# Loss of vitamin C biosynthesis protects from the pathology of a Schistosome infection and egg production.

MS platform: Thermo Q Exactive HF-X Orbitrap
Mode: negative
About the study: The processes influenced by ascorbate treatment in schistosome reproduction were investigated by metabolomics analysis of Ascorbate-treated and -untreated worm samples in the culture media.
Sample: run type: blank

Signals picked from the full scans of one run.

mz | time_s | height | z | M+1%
152.939 | 374 | 2.2e5 | - | -
355.062 | 374 | 1.7e5 | - | -
114.034 | 374 | 1.6e5 | - | -
268.946 | 374 | 1.5e5 | - | -
201.802 | 374 | 1.2e5 | - | -
114.058 | 374 | 9.6e4 | - | -
176.826 | 374 | 8.7e4 | - | -
255.822 | 374 | 7.2e4 | - | -
174.955 | 374 | 5.6e4 | - | -
271.105 | 375 | 1.2e5 | - | -
160.911 | 375 | 4.8e4 | - | -
79.958 | 376 | 2.9e5 | - | -
158.989 | 376 | 1.6e5 | - | -
116.095 | 376 | 1.4e5 | - | -
94.998 | 376 | 1.2e5 | - | -
165.058 | 376 | 7.5e4 | - | -
239.140 | 376 | 6.7e4 | - | -
215.006 | 376 | 6.2e4 | - | -
167.071 | 376 | 5.7e4 | - | -
84.991 | 377 | 6.0e4 | - | -
172.015 | 378 | 1.5e5 | - | -
151.061 | 378 | 1.4e5 | - | -
279.233 | 378 | 9.5e4 | - | -
249.920 | 378 | 8.6e4 | - | -
165.067 | 378 | 8.4e4 | - | -
180.989 | 378 | 5.3e4 | - | -
233.155 | 378 | 5.3e4 | - | -
311.296 | 378 | 5.0e4 | - | -
174.012 | 378 | 4.9e4 | - | -
176.826 | 379 | 2.2e5 | - | -
114.033 | 379 | 1.5e5 | - | -
196.059 | 379 | 1.0e5 | - | -
158.847 | 379 | 7.3e4 | - | -
186.114 | 379 | 5.7e4 | - | -
102.064 | 380 | 1.7e5 | - | -
411.057 | 380 | 7.2e4 | - | -
172.106 | 380 | 6.5e4 | - | -
136.040 | 382 | 1.2e6 | - | -
172.832 | 382 | 4.8e5 | - | -
171.834 | 382 | 1.9e5 | - | -
